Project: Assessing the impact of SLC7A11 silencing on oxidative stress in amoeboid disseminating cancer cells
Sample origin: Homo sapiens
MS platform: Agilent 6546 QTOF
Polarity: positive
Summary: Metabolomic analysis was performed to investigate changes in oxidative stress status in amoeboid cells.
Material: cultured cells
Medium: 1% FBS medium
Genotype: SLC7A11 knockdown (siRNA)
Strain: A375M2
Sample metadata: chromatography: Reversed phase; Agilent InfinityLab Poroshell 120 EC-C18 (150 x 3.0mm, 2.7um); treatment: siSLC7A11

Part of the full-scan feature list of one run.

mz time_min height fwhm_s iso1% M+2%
604.493 0.15 2.5e4 4 - -
481.259 0.15 1.2e4 6 - -
413.264 0.15 8.5e3 5 - -
613.337 0.15 7.1e3 4 - -
1056.807 0.15 6.3e3 4 - -
350.890 0.17 1.6e4 4 - -
288.920 0.17 1.5e4 3 - -
560.467 0.17 1.5e4 6 41 -
101.106 0.17 1.4e4 4 - -
349.181 0.17 1.2e4 8 - -
104.106 0.17 1.1e4 3 - -
220.933 0.17 9.5e3 3 - -
217.103 0.17 8.2e3 12 - -
525.285 0.17 7.9e3 6 - -
569.310 0.17 6.4e3 6 - -
701.390 0.17 5.3e3 4 - -
574.458 0.19 2.4e4 4 38 -
282.903 0.19 1.8e4 6 - -
556.368 0.19 1.3e4 4 - -
396.883 0.19 6.3e3 4 - -
266.926 0.19 5.8e3 5 - -
480.847 0.19 5.7e3 4 - -
475.322 0.19 5.6e3 7 - -
328.896 0.20 1.6e4 4 - -
474.830 0.20 1.6e4 4 - -
458.853 0.20 1.4e4 4 - -
218.909 0.20 1.2e4 5 - -
599.363 0.20 1.2e4 6 34 -
355.365 0.20 7.2e3 4 - -
588.809 0.20 6.3e3 3 - -
134.099 0.20 5.9e3 25 - -
232.889 0.20 5.8e3 7 - -
542.816 0.20 5.0e3 4 - -
322.345 0.20 4.7e3 4 - -
128.019 0.22 2.1e4 7 17 -
162.973 0.22 2.0e4 5 - -
182.961 0.22 9.0e3 4 - -
170.927 0.22 8.9e3 4 - -
215.920 0.22 7.7e3 6 - -
125.986 0.22 7.6e3 7 - -
100.956 0.22 6.4e3 14 - -
162.982 0.22 5.5e3 4 - -
140.001 0.24 2.3e4 7 - -
186.006 0.24 2.2e4 8 - -
385.170 0.24 8.1e3 9 - -
126.966 0.24 6.8e3 9 - -
174.877 0.25 1.6e4 11 - -
168.911 0.25 8.6e3 11 - -
210.888 0.25 6.5e3 10 - -
275.867 0.27 5.6e3 10 - -
160.180 0.29 1.9e4 8 - -
382.820 0.29 6.3e3 9 - -
160.923 0.29 5.4e3 11 - -
282.892 0.30 1.3e4 12 - -
143.153 0.30 1.0e4 8 - -
320.851 0.30 7.5e3 11 - -
145.909 0.30 6.2e3 10 - -
252.864 0.34 1.3e4 13 - -
224.885 0.34 7.5e3 12 - -
120.935 0.35 1.9e4 5 - -
118.947 0.35 1.2e4 15 - -
233.890 0.35 1.1e4 14 - -
304.885 0.35 7.8e3 9 - -
218.888 0.35 7.7e3 13 - -
185.892 0.35 5.7e3 11 - -
512.778 0.35 5.2e3 13 - -
450.807 0.37 1.2e4 11 - -
642.735 0.37 6.5e3 11 - -
225.902 0.37 5.7e3 11 - -
332.856 0.37 5.6e3 14 - -
340.845 0.37 5.1e3 13 - -
216.921 0.37 4.9e3 35 - -
258.880 0.39 8.0e3 10 - -
410.816 0.40 1.1e4 13 - -
255.943 0.40 9.1e3 13 - -
321.871 0.40 6.6e3 11 - -
109.942 0.40 6.1e3 15 - -
648.753 0.40 5.2e3 10 - -
116.088 0.40 5.0e3 25 - -
626.768 0.42 1.2e4 10 - -
648.746 0.42 6.4e3 12 - -
100.963 0.42 6.1e3 17 - -
288.840 0.42 5.3e3 8 - -
206.928 0.44 6.8e3 14 - -
604.789 0.45 1.7e4 13 - -
434.842 0.45 1.2e4 12 - -
802.732 0.45 8.8e3 8 - -
978.690 0.45 6.3e3 4 - -
818.699 0.45 6.2e3 10 - -
632.786 0.45 5.9e3 8 - -
808.747 0.45 5.9e3 8 - -
824.714 0.45 5.9e3 9 - -
1000.674 0.45 4.9e3 10 - -
207.923 0.45 4.9e3 29 - -
205.912 0.45 4.7e3 8 - -
197.923 0.47 5.7e3 13 - -
610.804 0.49 1.1e4 11 - -
532.436 0.49 7.2e3 12 51 -
409.851 0.49 4.8e3 12 - -
780.752 0.50 1.4e4 77 - -
466.326 0.50 9.4e3 16 49 -
978.695 0.50 6.1e3 8 - -
560.467 0.52 1.3e4 10 38 -
103.955 0.52 6.6e3 12 - -
1154.652 0.52 5.0e3 22 - -
434.337 0.54 5.5e3 8 - -
924.795 0.54 5.1e3 7 - -
531.405 0.55 2.5e4 21 42 12
408.852 0.55 4.8e3 54 - -
118.085 0.57 9.3e3 30 - -
1138.713 0.57 4.7e3 12 - -
126.054 0.59 2.5e4 52 - -
956.714 0.59 1.2e4 51 - -
750.792 0.59 6.9e3 7 - -
354.859 0.59 5.6e3 40 - -
358.881 0.60 7.4e3 52 - -
1468.632 0.60 7.0e3 6 - -
757.770 0.60 5.3e3 25 - -
104.106 0.60 4.9e3 50 - -
1506.581 0.62 4.8e3 45 - -
581.807 0.64 1.2e4 39 - -
766.764 0.64 1.1e4 46 - -
1292.672 0.64 1.1e4 37 20 -
1118.691 0.64 9.6e3 31 - -
1056.783 0.64 4.8e3 29 - -
726.837 0.65 1.8e4 37 11 -
1080.743 0.65 1.3e4 24 14 -
926.758 0.65 8.6e3 33 - -
177.974 0.65 7.1e3 30 - -
1118.714 0.65 5.4e3 14 - -
728.817 0.67 1.5e4 30 - -
1102.719 0.67 7.6e3 34 - -
880.822 0.67 7.0e3 27 - -
392.883 0.67 6.7e3 74 - -
918.768 0.69 1.9e4 38 - -
942.728 0.69 8.4e3 23 - -
1308.638 0.69 6.4e3 35 - -
1278.685 0.69 4.8e3 29 - -
902.799 0.70 1.4e4 36 - -
528.896 0.70 1.4e4 27 - -
574.834 0.70 1.1e4 59 - -
750.796 0.70 9.2e3 43 - -
904.780 0.72 1.3e4 23 - -
590.802 0.72 1.2e4 78 - -
405.844 0.72 1.0e4 63 - -
1276.706 0.72 6.7e3 38 33 61
178.974 0.72 5.8e3 45 - -
1294.654 0.72 5.6e3 31 36 -
923.018 0.72 4.9e3 10 - -
252.143 0.74 1.6e4 75 - -
1270.693 0.74 7.6e3 30 - -
1452.668 0.74 4.9e3 15 - -
1078.763 0.75 1.4e4 35 - -
1468.635 0.75 7.2e3 32 - -
728.838 0.75 5.2e3 11 - -
924.781 0.77 1.3e4 46 - -
1254.741 0.77 5.6e3 17 - -
942.748 0.77 5.0e3 27 - -
1094.731 0.79 1.5e4 34 - -
110.939 0.79 5.4e3 39 - -
198.961 0.80 1.3e4 38 - -
1254.726 0.80 8.0e3 33 - -
704.858 0.80 7.3e3 32 - -
568.846 0.80 6.1e3 43 - -
538.396 0.80 5.2e3 15 - -
1490.632 0.80 4.8e3 7 - -
1116.709 0.82 1.7e4 46 18 -
1100.742 0.82 9.9e3 44 - -
356.892 0.82 8.7e3 69 24 -
114.091 0.82 5.2e3 39 - -
940.747 0.84 1.8e4 53 - -
140.957 0.84 5.1e3 48 - -
551.867 0.84 4.7e3 45 - -
1314.665 0.85 6.7e3 22 - -
946.765 0.85 6.0e3 26 - -
1452.670 0.85 5.4e3 10 - -
375.904 0.89 8.8e3 73 - -
1314.652 0.89 7.7e3 51 - -
1132.677 0.90 8.1e3 49 - -
572.857 0.92 1.5e4 64 - -
748.819 0.92 1.3e4 51 - -
394.872 0.94 8.4e3 79 - -
1490.615 0.97 5.9e3 41 - -
1100.763 0.97 5.6e3 6 - -
198.917 0.97 4.9e3 37 - -
1122.725 0.99 6.7e3 39 - -
946.763 1.00 6.3e3 34 - -
770.799 1.04 7.8e3 72 - -
1154.660 1.04 5.8e3 9 - -
766.782 1.04 4.8e3 9 - -
764.785 1.05 2.3e4 61 - -
396.895 1.09 2.0e4 77 - -
1138.691 1.09 8.0e3 52 22 -
391.883 1.10 8.0e3 57 - -
398.886 1.10 5.1e3 21 - -
1276.715 1.12 4.9e3 14 - -
942.732 1.14 5.3e3 19 - -
923.016 1.14 5.0e3 9 - -
419.085 1.15 5.9e3 54 - -
508.000 1.17 5.8e3 26 - -
